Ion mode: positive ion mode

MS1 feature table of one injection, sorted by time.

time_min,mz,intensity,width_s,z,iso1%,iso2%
17.37,631.587,4.9e1,7,-,-,-
17.37,587.528,4.6e1,13,-,-,-
17.37,671.613,4.0e1,13,-,-,-
17.37,561.515,3.9e1,20,-,-,-
17.37,413.274,3.9e1,5,-,-,-
17.37,705.660,3.8e1,3,-,-,-
17.37,716.693,3.5e1,13,-,-,-
17.37,765.548,3.5e1,4,-,-,-
17.37,627.570,3.2e1,4,-,-,-
17.37,742.692,2.9e1,5,-,-,-
17.37,500.518,2.1e1,6,-,-,-
17.38,273.174,2.5e1,6,-,-,-
17.38,226.956,2.2e1,5,-,-,-
17.38,103.961,2.0e1,3,-,-,-
17.38,454.377,1.4e1,5,-,-,-
17.39,553.543,4.8e1,3,-,-,-
17.39,629.579,3.8e1,5,-,-,-
17.39,546.487,3.2e1,4,-,-,-
17.39,583.607,3.1e1,7,-,-,-
17.39,385.298,3.0e1,6,-,-,-
17.39,399.321,2.9e1,4,-,-,-
17.39,731.707,2.2e1,5,-,-,-
17.39,419.317,2.2e1,3,-,-,-
17.39,480.465,1.8e1,5,-,-,-
17.39,513.415,1.5e1,4,-,-,-
17.40,597.620,3.8e1,13,-,-,-
17.40,663.668,3.7e1,6,-,-,-
17.40,629.565,4.1e1,6,-,-,-
17.40,313.235,3.4e1,4,-,-,-
17.40,493.448,2.1e1,5,-,-,-
17.40,625.528,1.9e1,4,-,-,-
17.40,488.374,1.1e1,3,-,-,-
17.41,628.569,4.8e1,15,-,-,-
17.41,659.610,4.6e1,12,-,-,-
17.41,549.518,4.0e1,3,-,-,-
17.41,657.599,3.9e1,8,-,-,-
17.41,601.538,3.7e1,4,-,-,-
17.41,748.715,2.9e1,5,-,-,-
17.42,637.637,5.2e1,4,-,-,-
17.42,524.519,5.0e1,19,-,-,-
17.42,570.473,3.1e1,8,-,-,-
17.42,520.475,3.1e1,6,-,-,-
17.42,556.576,2.8e1,8,-,-,-
17.42,559.496,2.7e1,3,-,-,-
17.42,149.936,1.1e1,8,-,-,-
17.43,560.514,4.9e1,19,-,-,-
17.43,665.667,4.7e1,4,-,-,-
17.43,357.268,3.2e1,6,-,-,-
17.43,464.410,1.7e1,5,-,-,-
17.44,696.654,3.2e1,4,-,-,-
17.44,542.562,2.1e1,3,-,-,-
17.45,700.457,5.2e1,4,-,-,-
17.45,760.498,4.8e1,4,-,-,-
17.45,631.594,3.6e1,3,-,-,-
17.45,854.570,5.5e1,2,-,-,-
17.45,595.473,5.1e1,3,-,-,-
17.45,1577.093,4.6e1,3,-,-,-
17.45,905.511,4.5e1,6,-,-,-
17.45,569.421,3.3e1,3,-,-,-
17.45,695.494,1.7e1,5,-,-,-
17.46,1547.021,4.7e1,3,-,-,-
17.46,745.417,3.9e1,4,-,-,-
17.46,146.983,3.8e1,26,-,-,-
17.46,877.619,3.4e1,2,-,-,-
17.46,1640.053,3.1e1,3,-,-,-
17.46,693.702,2.3e1,5,-,-,-
17.47,705.383,4.9e1,4,-,-,-
17.47,678.688,4.6e1,5,-,-,-
17.47,708.385,4.1e1,4,-,-,-
17.47,625.320,3.6e1,3,-,-,-
17.47,736.419,2.8e1,4,-,-,-
17.47,893.480,2.0e1,9,-,-,-
17.48,839.453,3.3e1,6,-,-,-
17.48,882.507,3.1e1,5,-,-,-
17.48,669.607,2.9e1,7,-,-,-
17.48,759.391,2.6e1,5,-,-,-
17.48,528.414,2.1e1,6,-,-,-
17.49,644.613,5.2e1,3,-,-,-
17.49,522.507,4.4e1,7,-,-,-
17.49,510.502,3.9e1,3,-,-,-
17.49,549.512,3.7e1,4,-,-,-
17.49,698.655,3.6e1,3,-,-,-
17.49,498.501,2.2e1,5,-,-,-
17.49,934.512,2.0e1,3,-,-,-
17.50,642.589,4.4e1,11,-,-,-
17.50,673.641,3.4e1,5,-,-,-
17.50,746.709,3.2e1,4,-,-,-
17.50,558.481,2.9e1,6,-,-,-
17.50,602.556,5.3e1,11,-,-,-
17.50,961.578,5.0e1,5,-,-,-
17.50,553.543,4.1e1,5,-,-,-
17.50,585.496,3.6e1,4,-,-,-
17.50,656.612,3.5e1,4,-,-,-
17.50,556.569,3.1e1,9,-,-,-
17.50,611.624,3.0e1,4,-,-,-
17.50,385.292,2.9e1,4,-,-,-
17.50,494.472,2.3e1,4,-,-,-
17.51,688.656,4.8e1,3,1,62,-
17.51,401.284,3.4e1,7,-,-,-
17.51,537.518,3.4e1,9,-,-,-
